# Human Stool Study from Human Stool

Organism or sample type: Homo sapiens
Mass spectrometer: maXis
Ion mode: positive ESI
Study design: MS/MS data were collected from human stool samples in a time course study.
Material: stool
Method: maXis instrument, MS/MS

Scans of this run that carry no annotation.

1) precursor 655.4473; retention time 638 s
[215.054; 8 / 243.047; 7 / 271.078; 12 / 299.110; 13 / 321.235; 100 / 322.236; 8 / 336.167; 15 / 337.177; 20 / 352.168; 7 / 353.168; 13 / 355.182; 22 / 356.185; 9 / 357.182; 7 / 359.247; 42 / 360.252; 7 / 370.180; 6 / 371.182; 46 / 372.186; 16 / 373.182; 30 / 374.186; 8 / 375.183; 10 / 653.426; 9]

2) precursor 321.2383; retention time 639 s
[93.067; 4 / 95.050; 5 / 95.086; 4 / 107.086; 4 / 109.097; 7 / 111.078; 6 / 113.058; 6 / 121.103; 8 / 131.086; 5 / 135.115; 6 / 141.019; 5 / 149.127; 4 / 151.042; 6 / 163.143; 5 / 165.126; 5 / 177.158; 5 / 201.161; 10 / 213.077; 6 / 217.158; 9 / 235.158; 5 / 247.242; 7 / 321.234; 100]

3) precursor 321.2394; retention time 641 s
[78.921; 24 / 95.047; 50 / 103.063; 22 / 105.069; 21 / 107.086; 40 / 113.059; 100 / 114.063; 30 / 121.096; 30 / 128.079; 23 / 131.084; 22 / 133.098; 29 / 135.112; 25 / 143.087; 35 / 151.046; 22 / 153.093; 28 / 159.119; 21 / 185.130; 28 / 201.160; 34 / 220.091; 21 / 247.234; 32 / 269.221; 27 / 305.242; 43]

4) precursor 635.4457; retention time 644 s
[95.083; 10 / 109.098; 13 / 141.124; 18 / 179.140; 12 / 245.221; 13 / 253.249; 21 / 263.235; 8 / 281.240; 24 / 287.266; 12 / 299.252; 61 / 321.233; 88 / 322.237; 27 / 335.249; 8 / 337.202; 100 / 337.268; 14 / 338.208; 30 / 355.209; 85 / 356.212; 16 / 373.220; 40 / 374.218; 13 / 375.228; 8 / 635.439; 33]

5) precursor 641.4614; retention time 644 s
[95.085; 6 / 107.086; 7 / 109.100; 7 / 119.084; 7 / 121.099; 6 / 123.115; 10 / 135.115; 7 / 141.126; 9 / 147.114; 9 / 245.220; 16 / 253.247; 11 / 263.232; 12 / 281.241; 32 / 282.245; 10 / 299.252; 78 / 300.256; 13 / 305.279; 6 / 321.235; 6 / 323.287; 11 / 343.216; 100 / 344.219; 20 / 345.235; 14]

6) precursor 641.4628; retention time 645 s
[97.099; 6 / 107.086; 7 / 109.102; 7 / 123.117; 6 / 135.116; 8 / 141.126; 12 / 151.144; 6 / 161.131; 8 / 175.146; 8 / 245.222; 9 / 253.248; 14 / 263.232; 12 / 281.243; 19 / 282.246; 7 / 287.268; 6 / 299.253; 56 / 300.254; 11 / 321.235; 9 / 323.290; 14 / 343.217; 100 / 344.219; 15 / 345.232; 10]

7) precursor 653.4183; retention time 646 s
[215.054; 21 / 217.051; 13 / 271.079; 27 / 273.076; 14 / 284.084; 9 / 299.111; 13 / 321.233; 9 / 352.167; 14 / 353.170; 43 / 354.176; 15 / 355.170; 24 / 356.173; 10 / 357.166; 13 / 370.183; 13 / 371.182; 100 / 372.185; 25 / 373.182; 51 / 374.186; 19 / 375.177; 23 / 391.192; 14 / 651.413; 18 / 653.417; 17]

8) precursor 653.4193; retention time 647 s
[173.008; 9 / 185.009; 12 / 215.055; 31 / 271.079; 21 / 273.075; 9 / 284.086; 10 / 289.089; 8 / 299.109; 14 / 351.152; 9 / 352.165; 14 / 353.171; 38 / 354.174; 13 / 355.174; 23 / 357.167; 9 / 370.184; 12 / 371.182; 100 / 372.185; 20 / 373.182; 58 / 374.181; 16 / 375.179; 15 / 391.190; 14 / 653.416; 15]

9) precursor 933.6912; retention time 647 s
[337.200; 9 / 338.200; 2 / 343.214; 2 / 355.210; 24 / 356.214; 4 / 357.216; 1 / 373.220; 11 / 374.221; 3 / 635.446; 100 / 636.449; 36 / 637.453; 10 / 638.452; 2]

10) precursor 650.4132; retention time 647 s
[215.054; 19 / 271.081; 17 / 289.088; 7 / 299.108; 10 / 309.105; 7 / 321.234; 9 / 334.155; 9 / 350.150; 13 / 352.166; 27 / 353.172; 47 / 354.175; 10 / 355.173; 17 / 369.182; 9 / 370.184; 21 / 371.181; 100 / 372.185; 21 / 373.182; 39 / 374.185; 8 / 388.185; 8 / 391.195; 9 / 648.430; 7 / 650.414; 10]

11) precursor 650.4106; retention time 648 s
[215.055; 11 / 271.079; 12 / 273.074; 7 / 295.095; 9 / 296.101; 7 / 299.111; 7 / 321.236; 9 / 334.152; 9 / 350.149; 14 / 351.155; 10 / 351.179; 7 / 352.166; 22 / 353.171; 40 / 354.174; 10 / 355.171; 19 / 369.184; 7 / 370.184; 15 / 371.182; 100 / 372.182; 22 / 373.180; 30 / 374.182; 6 / 650.419; 6]

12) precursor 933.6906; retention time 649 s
[337.198; 12 / 338.202; 2 / 343.218; 2 / 355.210; 20 / 356.213; 5 / 357.218; 1 / 373.220; 11 / 374.223; 2 / 375.217; 1 / 635.445; 100 / 636.447; 45 / 637.451; 10 / 638.452; 2 / 639.448; 1]
